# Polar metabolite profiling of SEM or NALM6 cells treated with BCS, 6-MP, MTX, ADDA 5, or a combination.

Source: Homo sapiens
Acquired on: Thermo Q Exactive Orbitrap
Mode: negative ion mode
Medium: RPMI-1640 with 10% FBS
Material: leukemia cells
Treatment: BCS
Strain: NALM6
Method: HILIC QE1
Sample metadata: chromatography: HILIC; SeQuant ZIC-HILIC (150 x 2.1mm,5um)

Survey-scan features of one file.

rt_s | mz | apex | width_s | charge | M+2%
497 | 303.037 | 4.5e5 | 6 | - | -
498 | 347.026 | 2.0e6 | 5 | 1 | -
498 | 333.047 | 1.7e6 | 5 | 1 | -
498 | 233.031 | 8.3e5 | 8 | - | -
498 | 533.060 | 6.1e5 | 6 | - | -
498 | 273.026 | 5.6e5 | 6 | - | -
498 | 350.049 | 5.0e5 | 6 | - | -
498 | 331.032 | 4.9e5 | 6 | - | -
498 | 289.021 | 4.2e5 | 6 | - | -
498 | 301.021 | 3.9e5 | 6 | - | -
498 | 144.002 | 1.2e6 | 22 | - | -
498 | 72.993 | 9.0e5 | 11 | - | -
500 | 189.004 | 2.0e6 | 8 | - | -
500 | 116.983 | 8.9e5 | 6 | - | -
500 | 161.045 | 8.4e5 | 8 | - | -
500 | 148.033 | 5.4e5 | 8 | - | -
500 | 226.997 | 3.5e5 | 5 | - | -
502 | 131.046 | 3.2e6 | 14 | - | -
502 | 231.062 | 8.8e5 | 8 | - | -
502 | 113.036 | 7.4e5 | 8 | - | -
502 | 265.057 | 6.0e5 | 6 | - | -
502 | 350.976 | 5.7e5 | 5 | - | -
503 | 327.048 | 1.6e6 | 11 | - | -
503 | 374.043 | 3.1e6 | 12 | - | -
503 | 409.099 | 1.2e6 | 14 | - | -
503 | 337.089 | 1.2e6 | 8 | 1 | -
503 | 432.061 | 8.8e5 | 10 | - | -
503 | 139.004 | 7.4e5 | 24 | - | -
503 | 117.008 | 7.1e5 | 11 | - | -
503 | 391.089 | 5.3e5 | 5 | - | -
503 | 291.073 | 4.8e5 | 13 | - | -
503 | 303.968 | 4.6e5 | 5 | - | -
503 | 374.054 | 4.2e5 | 5 | - | -
503 | 224.044 | 4.2e5 | 5 | - | -
503 | 496.095 | 4.1e5 | 11 | - | -
503 | 324.094 | 4.0e5 | 5 | - | -
503 | 242.068 | 3.9e5 | 5 | - | -
505 | 214.985 | 6.8e5 | 22 | - | -
505 | 229.047 | 5.1e5 | 5 | - | -
505 | 328.051 | 4.0e5 | 5 | - | -
505 | 266.089 | 3.7e5 | 5 | - | -
506 | 102.056 | 5.0e6 | 6 | - | -
506 | 160.025 | 7.8e5 | 21 | - | -
506 | 255.063 | 7.7e5 | 14 | - | -
508 | 119.035 | 2.2e6 | 8 | - | -
508 | 83.014 | 1.9e6 | 18 | - | -
508 | 350.976 | 6.0e5 | 8 | - | -
510 | 85.030 | 4.2e6 | 16 | - | -
510 | 174.962 | 1.6e6 | 8 | - | -
510 | 130.015 | 1.4e6 | 19 | - | -
510 | 147.043 | 1.1e6 | 13 | - | -
511 | 249.062 | 2.7e6 | 5 | 1 | -
511 | 152.060 | 2.4e6 | 14 | - | -
511 | 229.977 | 2.1e6 | 11 | - | -
511 | 219.051 | 1.3e6 | 16 | - | -
511 | 358.091 | 1.0e6 | 8 | - | -
511 | 167.989 | 7.6e5 | 22 | - | -
511 | 259.046 | 5.0e5 | 5 | - | -
511 | 322.079 | 5.0e5 | 6 | - | -
513 | 153.991 | 8.1e5 | 19 | - | -
513 | 568.130 | 3.4e5 | 10 | 1 | -
514 | 85.004 | 9.3e5 | 46 | - | -
516 | 396.999 | 5.1e6 | 6 | 1 | 4
516 | 209.031 | 4.7e6 | 16 | 1 | -
516 | 305.052 | 4.6e6 | 6 | - | -
516 | 331.072 | 4.5e6 | 6 | 1 | -
516 | 74.025 | 4.1e6 | 13 | - | -
516 | 385.063 | 3.9e6 | 8 | 1 | 6
516 | 381.982 | 3.8e6 | 6 | 1 | 6
516 | 391.033 | 3.6e6 | 6 | 1 | -
516 | 321.047 | 3.2e6 | 8 | 1 | -
516 | 323.063 | 3.0e6 | 6 | 1 | 5
516 | 247.046 | 2.8e6 | 6 | - | -
516 | 573.032 | 2.6e6 | 4 | 1 | -
516 | 344.061 | 2.3e6 | 12 | 1 | -
516 | 406.009 | 2.0e6 | 3 | 1 | -
516 | 390.082 | 2.0e6 | 3 | - | -
516 | 88.004 | 1.9e6 | 45 | - | -
516 | 393.049 | 1.8e6 | 6 | 1 | -
516 | 80.965 | 1.6e6 | 14 | - | -
516 | 366.068 | 1.6e6 | 6 | - | -
516 | 550.119 | 1.6e6 | 11 | 1 | 3
516 | 335.017 | 1.5e6 | 6 | 1 | 22
516 | 262.018 | 1.4e6 | 6 | - | -
516 | 413.067 | 1.4e6 | 6 | - | -
516 | 255.233 | 1.4e6 | 12 | 1 | -
516 | 174.965 | 1.3e6 | 6 | - | -
516 | 339.057 | 1.2e6 | 6 | - | -
516 | 390.037 | 1.2e6 | 6 | - | -
516 | 141.019 | 1.1e6 | 14 | - | -
516 | 201.021 | 1.1e6 | 5 | - | -
516 | 329.113 | 9.9e5 | 6 | 1 | -
516 | 185.987 | 9.8e5 | 11 | - | -
516 | 292.068 | 9.6e5 | 21 | - | -
516 | 315.082 | 9.2e5 | 8 | - | -
516 | 278.999 | 9.1e5 | 6 | - | -
516 | 337.042 | 9.0e5 | 6 | 1 | -
516 | 374.086 | 8.7e5 | 6 | 1 | -
516 | 217.035 | 8.6e5 | 11 | - | -
516 | 272.089 | 8.4e5 | 6 | - | -
516 | 589.027 | 8.3e5 | 7 | 1 | -
516 | 253.003 | 8.1e5 | 4 | - | -
516 | 353.009 | 8.0e5 | 6 | 1 | -
516 | 389.035 | 7.7e5 | 14 | - | -
516 | 382.966 | 7.6e5 | 6 | - | -
516 | 337.089 | 7.6e5 | 3 | - | -
516 | 392.053 | 7.6e5 | 4 | - | -
516 | 153.031 | 7.5e5 | 40 | - | -
516 | 245.031 | 7.4e5 | 8 | - | -
516 | 570.998 | 7.3e5 | 4 | - | -
516 | 426.938 | 7.3e5 | 6 | - | -
516 | 262.057 | 7.1e5 | 3 | - | -
516 | 327.034 | 7.0e5 | 14 | - | -
516 | 317.033 | 7.0e5 | 6 | - | -
516 | 332.063 | 6.8e5 | 3 | - | -
516 | 293.176 | 6.7e5 | 6 | 1 | -
516 | 287.041 | 6.6e5 | 6 | - | -
516 | 276.073 | 6.6e5 | 6 | - | -
516 | 135.057 | 6.6e5 | 16 | - | -
516 | 168.984 | 6.4e5 | 27 | - | -
516 | 108.043 | 6.4e5 | 6 | - | -
516 | 361.023 | 6.2e5 | 6 | - | -
516 | 200.998 | 6.0e5 | 40 | - | -
516 | 293.052 | 6.0e5 | 6 | - | -
516 | 283.265 | 5.9e5 | 12 | - | -
516 | 231.051 | 5.8e5 | 3 | - | -
516 | 334.077 | 5.8e5 | 6 | - | -
516 | 295.067 | 5.8e5 | 6 | - | -
516 | 108.022 | 5.7e5 | 16 | - | -
516 | 505.146 | 5.7e5 | 3 | - | -
516 | 457.057 | 5.6e5 | 6 | - | -
516 | 203.020 | 5.4e5 | 6 | - | -
516 | 534.959 | 5.3e5 | 6 | - | -
516 | 130.087 | 5.3e5 | 30 | - | -
516 | 118.015 | 5.2e5 | 6 | - | -
516 | 347.043 | 5.1e5 | 6 | - | -
516 | 229.986 | 5.0e5 | 6 | - | -
516 | 535.028 | 4.9e5 | 10 | - | -
516 | 232.047 | 4.9e5 | 6 | - | -
516 | 427.055 | 4.9e5 | 10 | - | -
516 | 263.041 | 4.9e5 | 6 | - | -
516 | 338.074 | 4.6e5 | 6 | - | -
516 | 275.014 | 4.5e5 | 12 | - | -
516 | 234.992 | 4.5e5 | 5 | - | -
516 | 248.042 | 4.4e5 | 7 | - | -
516 | 202.036 | 4.4e5 | 18 | - | -
516 | 291.975 | 4.3e5 | 6 | - | -
516 | 489.070 | 4.3e5 | 6 | - | -
516 | 345.028 | 4.3e5 | 6 | - | -
516 | 405.068 | 4.3e5 | 7 | - | -
516 | 408.048 | 4.2e5 | 7 | - | -
516 | 313.998 | 4.2e5 | 6 | - | -
516 | 406.045 | 4.2e5 | 5 | - | -
516 | 390.050 | 4.1e5 | 6 | - | -
516 | 408.060 | 4.0e5 | 6 | - | -
516 | 96.009 | 4.0e5 | 35 | - | -
516 | 319.049 | 3.9e5 | 6 | - | -
516 | 82.030 | 3.8e5 | 43 | - | -
516 | 184.025 | 3.8e5 | 8 | - | -
516 | 392.065 | 3.8e5 | 5 | - | -
516 | 161.036 | 3.6e5 | 11 | - | -
516 | 580.065 | 3.6e5 | 8 | 1 | -
516 | 171.030 | 3.6e5 | 8 | - | -
516 | 112.004 | 3.6e5 | 11 | - | -
516 | 335.044 | 3.5e5 | 26 | - | -
516 | 505.065 | 3.4e5 | 6 | - | -
517 | 290.991 | 6.9e5 | 7 | - | -
518 | 106.996 | 5.1e6 | 13 | 1 | -
518 | 104.035 | 4.0e6 | 13 | - | -
518 | 168.028 | 2.8e6 | 8 | - | -
518 | 244.059 | 2.5e6 | 6 | - | -
518 | 168.043 | 2.5e6 | 14 | - | -
518 | 88.988 | 2.3e6 | 48 | - | -
518 | 163.025 | 2.2e6 | 13 | - | -
518 | 161.009 | 1.9e6 | 8 | - | -
518 | 197.003 | 1.4e6 | 50 | - | -
518 | 174.041 | 1.4e6 | 24 | - | -
518 | 152.989 | 1.2e6 | 21 | - | -
518 | 109.041 | 1.2e6 | 37 | - | -
518 | 122.025 | 1.2e6 | 34 | - | -
518 | 169.014 | 1.1e6 | 27 | - | -
518 | 83.025 | 9.7e5 | 42 | - | -
518 | 170.010 | 9.5e5 | 16 | - | -
518 | 168.012 | 8.6e5 | 30 | - | -
518 | 123.009 | 7.7e5 | 14 | - | -
518 | 76.970 | 7.6e5 | 6 | - | -
518 | 167.005 | 7.5e5 | 13 | - | -
518 | 134.048 | 7.3e5 | 10 | - | -
518 | 125.025 | 7.3e5 | 14 | - | -
518 | 185.969 | 6.5e5 | 11 | - | -
518 | 159.030 | 6.5e5 | 14 | - | -
518 | 102.020 | 6.4e5 | 14 | - | -
518 | 206.031 | 5.8e5 | 6 | - | -
518 | 172.958 | 5.8e5 | 19 | - | -
518 | 383.048 | 5.4e5 | 7 | - | -
518 | 187.025 | 5.4e5 | 11 | - | -
518 | 153.020 | 5.2e5 | 16 | - | -
518 | 218.036 | 5.1e5 | 11 | - | -
518 | 128.007 | 5.0e5 | 18 | - | -
518 | 156.031 | 4.8e5 | 11 | - | -
518 | 156.002 | 4.8e5 | 11 | - | -
518 | 169.008 | 4.7e5 | 6 | - | -
518 | 137.025 | 4.6e5 | 10 | - | -
518 | 113.036 | 4.6e5 | 24 | - | -
518 | 122.991 | 4.5e5 | 21 | - | -
518 | 139.994 | 4.5e5 | 16 | - | -
518 | 306.008 | 4.4e5 | 6 | - | -
518 | 229.959 | 4.2e5 | 7 | - | -
518 | 215.977 | 3.9e5 | 11 | - | -
518 | 291.009 | 3.9e5 | 7 | - | -
518 | 151.004 | 3.7e5 | 11 | - | -
518 | 207.051 | 3.7e5 | 11 | - | -
518 | 260.993 | 3.6e5 | 7 | - | -
518 | 122.985 | 3.6e5 | 11 | - | -
518 | 127.051 | 3.6e5 | 8 | - | -
519 | 477.071 | 3.4e5 | 26 | - | -
519 | 294.084 | 1.5e6 | 6 | - | -
519 | 366.971 | 1.1e6 | 56 | - | -
519 | 363.038 | 8.8e5 | 7 | 1 | -
519 | 302.052 | 8.8e5 | 6 | 1 | -
519 | 275.041 | 6.0e5 | 6 | - | -
519 | 261.023 | 5.1e5 | 5 | - | -
519 | 337.999 | 4.9e5 | 7 | - | -
519 | 308.024 | 4.5e5 | 6 | - | -
519 | 396.971 | 4.4e5 | 5 | - | -
519 | 230.067 | 4.3e5 | 4 | - | -
519 | 335.965 | 4.0e5 | 12 | - | -
519 | 229.036 | 3.8e5 | 6 | - | -
519 | 351.094 | 3.7e5 | 11 | - | -
519 | 379.034 | 3.7e5 | 5 | - | -
522 | 261.073 | 2.7e6 | 5 | 1 | -
522 | 118.051 | 2.1e6 | 13 | - | -
522 | 249.062 | 1.0e6 | 4 | - | -
522 | 352.014 | 6.2e5 | 3 | - | -
522 | 278.060 | 6.2e5 | 3 | - | -
522 | 262.018 | 5.6e5 | 4 | - | -
522 | 218.067 | 5.0e5 | 10 | - | -
522 | 245.031 | 4.3e5 | 5 | - | -
522 | 229.986 | 3.9e5 | 11 | - | -
522 | 242.177 | 3.4e5 | 4 | - | -
524 | 142.999 | 5.1e6 | 11 | - | -
524 | 106.041 | 1.9e6 | 6 | - | -
524 | 244.060 | 1.7e6 | 5 | - | -
524 | 110.991 | 8.8e5 | 32 | - | -
524 | 337.042 | 8.8e5 | 5 | - | -
524 | 86.025 | 6.0e5 | 45 | - | -
524 | 212.076 | 4.9e5 | 38 | - | -
524 | 193.008 | 4.0e5 | 40 | - | -
526 | 144.007 | 1.2e6 | 8 | - | -
526 | 350.976 | 7.0e5 | 6 | - | -
526 | 146.022 | 4.6e5 | 8 | - | -
527 | 686.122 | 5.8e5 | 13 | - | -
528 | 276.988 | 3.6e5 | 11 | - | -
529 | 245.972 | 1.7e6 | 8 | - | -
529 | 134.048 | 8.5e5 | 10 | - | -
529 | 152.035 | 8.2e5 | 32 | - | -
529 | 151.051 | 7.1e5 | 27 | - | -
529 | 123.057 | 6.5e5 | 16 | - | -
529 | 198.004 | 6.1e5 | 24 | - | -
529 | 181.062 | 5.4e5 | 8 | - | -
529 | 325.998 | 5.2e5 | 12 | - | -
529 | 503.094 | 4.4e5 | 13 | - | -
529 | 138.002 | 4.0e5 | 8 | - | -
529 | 151.994 | 3.8e5 | 13 | - | -
529 | 198.986 | 3.8e5 | 16 | - | -
530 | 132.030 | 3.2e6 | 8 | - | -
530 | 251.024 | 3.0e6 | 4 | 2 | -
530 | 137.041 | 2.6e6 | 8 | - | -
530 | 78.959 | 2.5e6 | 6 | - | -
530 | 248.969 | 2.3e6 | 5 | 1 | -
530 | 320.063 | 2.3e6 | 8 | 1 | -
530 | 136.041 | 1.8e6 | 34 | - | -
530 | 413.067 | 1.6e6 | 6 | - | -
530 | 341.955 | 1.5e6 | 5 | 1 | -
530 | 192.988 | 1.4e6 | 6 | - | -
530 | 140.965 | 1.3e6 | 8 | - | -
530 | 558.066 | 1.2e6 | 13 | - | -
530 | 248.984 | 1.2e6 | 4 | - | -
530 | 197.057 | 1.2e6 | 6 | - | -
530 | 327.048 | 1.1e6 | 12 | - | -
530 | 124.041 | 1.1e6 | 8 | - | -
530 | 259.057 | 9.8e5 | 5 | - | -
530 | 676.073 | 9.7e5 | 10 | - | -
530 | 302.052 | 9.7e5 | 6 | - | -
530 | 525.038 | 9.5e5 | 8 | 1 | -
530 | 189.052 | 8.6e5 | 8 | - | -
530 | 179.046 | 8.6e5 | 18 | - | -
530 | 212.057 | 8.4e5 | 14 | - | -
530 | 226.084 | 8.4e5 | 5 | - | -
530 | 335.063 | 7.9e5 | 6 | - | -
530 | 150.044 | 7.8e5 | 13 | - | -
530 | 196.062 | 7.3e5 | 21 | - | -
530 | 273.073 | 7.2e5 | 6 | - | -
530 | 354.073 | 7.1e5 | 10 | - | -
530 | 212.963 | 6.9e5 | 6 | - | -
530 | 121.041 | 6.8e5 | 38 | - | -
530 | 131.035 | 6.6e5 | 27 | - | -
530 | 300.049 | 5.6e5 | 8 | - | -
530 | 154.981 | 5.6e5 | 19 | - | -
530 | 181.992 | 5.5e5 | 19 | - | -
530 | 172.062 | 5.3e5 | 8 | - | -
530 | 236.037 | 5.3e5 | 8 | - | -
530 | 95.980 | 5.3e5 | 16 | - | -
530 | 260.072 | 5.2e5 | 5 | - | -
530 | 261.062 | 5.2e5 | 13 | - | -
530 | 142.051 | 4.8e5 | 13 | - | -
530 | 317.028 | 4.8e5 | 4 | - | -
530 | 286.051 | 4.6e5 | 8 | - | -
530 | 252.526 | 4.6e5 | 5 | - | -
530 | 96.978 | 4.4e5 | 5 | - | -
530 | 319.079 | 4.3e5 | 6 | - | -
530 | 170.997 | 4.3e5 | 6 | - | -
530 | 341.045 | 4.2e5 | 6 | - | -
530 | 399.981 | 4.2e5 | 8 | - | -
530 | 569.013 | 4.0e5 | 11 | - | -
530 | 225.052 | 4.0e5 | 6 | - | -
530 | 157.123 | 4.0e5 | 24 | - | -
530 | 139.015 | 3.7e5 | 18 | - | -
530 | 229.036 | 3.5e5 | 6 | - | -
530 | 232.083 | 3.4e5 | 5 | - | -
532 | 306.077 | 5.3e5 | 8 | - | -
532 | 489.077 | 4.5e5 | 11 | - | -
532 | 473.081 | 3.9e5 | 15 | - | -
533 | 678.074 | 5.0e5 | 10 | 1 | 10
535 | 98.025 | 7.6e5 | 53 | - | -
535 | 240.052 | 3.5e5 | 6 | - | -
536 | 675.070 | 3.8e6 | 11 | - | -
537 | 347.039 | 3.5e6 | 11 | 1 | -
537 | 340.963 | 1.8e6 | 6 | 1 | -
537 | 566.980 | 1.2e6 | 8 | 1 | 10
537 | 118.999 | 1.2e6 | 11 | - | -
537 | 72.993 | 1.2e6 | 10 | - | -
537 | 165.060 | 1.2e6 | 18 | - | -
537 | 291.084 | 1.1e6 | 7 | 1 | -
537 | 144.030 | 1.1e6 | 16 | - | -
537 | 129.031 | 1.1e6 | 45 | - | -
537 | 160.041 | 9.9e5 | 24 | - | -
537 | 140.965 | 9.7e5 | 8 | - | -
537 | 385.016 | 9.6e5 | 8 | 1 | -
537 | 336.071 | 9.3e5 | 5 | - | -
537 | 371.020 | 9.1e5 | 4 | 1 | -
537 | 319.031 | 8.1e5 | 9 | - | -
537 | 116.983 | 7.6e5 | 14 | - | -
537 | 377.018 | 7.2e5 | 5 | - | -
537 | 152.996 | 7.0e5 | 21 | - | -
537 | 213.002 | 6.4e5 | 10 | - | -
537 | 511.974 | 6.0e5 | 8 | - | -
537 | 365.003 | 5.4e5 | 8 | - | -
537 | 193.062 | 5.3e5 | 8 | - | -
537 | 162.041 | 5.2e5 | 18 | - | -
537 | 365.084 | 5.1e5 | 13 | 1 | -
537 | 247.094 | 4.6e5 | 4 | - | -
537 | 386.980 | 4.6e5 | 5 | - | -
537 | 531.987 | 4.5e5 | 11 | - | -
537 | 677.069 | 4.4e5 | 11 | - | -
537 | 159.030 | 3.4e5 | 21 | - | -
537 | 165.020 | 3.4e5 | 6 | - | -
542 | 248.078 | 4.7e5 | 6 | - | -
543 | 180.028 | 4.9e5 | 10 | - | -
545 | 115.004 | 4.9e6 | 10 | - | -
546 | 245.972 | 2.5e6 | 3 | - | -
546 | 126.020 | 2.2e6 | 22 | - | -
546 | 313.045 | 2.2e6 | 8 | 1 | -
546 | 275.041 | 1.7e6 | 4 | - | -
546 | 411.049 | 1.7e6 | 3 | - | -
546 | 339.057 | 1.4e6 | 7 | 1 | -
546 | 385.063 | 1.4e6 | 4 | 1 | -
546 | 274.057 | 1.3e6 | 4 | 1 | -
546 | 407.028 | 1.1e6 | 4 | - | -
546 | 249.062 | 9.4e5 | 5 | - | -
546 | 381.982 | 9.3e5 | 4 | - | -
546 | 458.041 | 9.1e5 | 3 | - | -
546 | 152.981 | 8.7e5 | 6 | - | -
546 | 346.056 | 8.4e5 | 7 | - | -
546 | 256.023 | 7.8e5 | 5 | - | -
546 | 337.042 | 6.7e5 | 5 | - | -
546 | 377.018 | 6.6e5 | 5 | - | -
546 | 566.114 | 6.5e5 | 7 | - | -
546 | 319.048 | 5.8e5 | 3 | - | -
546 | 323.016 | 5.6e5 | 5 | - | -
546 | 265.057 | 5.1e5 | 6 | - | -
546 | 318.095 | 5.1e5 | 6 | - | -
546 | 337.056 | 5.1e5 | 6 | - | -
546 | 276.073 | 5.0e5 | 3 | - | -
546 | 465.089 | 5.0e5 | 3 | - | -
546 | 226.018 | 4.9e5 | 8 | - | -
546 | 348.002 | 4.8e5 | 5 | - | -
546 | 267.073 | 4.7e5 | 6 | - | -
546 | 261.967 | 4.6e5 | 4 | - | -
546 | 276.988 | 4.5e5 | 5 | - | -
546 | 379.033 | 4.5e5 | 5 | - | -
546 | 163.077 | 4.2e5 | 6 | - | -
546 | 121.030 | 4.2e5 | 37 | - | -
546 | 230.067 | 4.0e5 | 5 | - | -
546 | 294.994 | 3.7e5 | 5 | - | -
546 | 341.026 | 3.7e5 | 5 | - | -
546 | 291.018 | 3.7e5 | 5 | - | -
550 | 88.012 | 1.9e6 | 13 | - | -
550 | 350.976 | 1.0e6 | 4 | - | -
550 | 116.983 | 6.2e5 | 10 | - | -
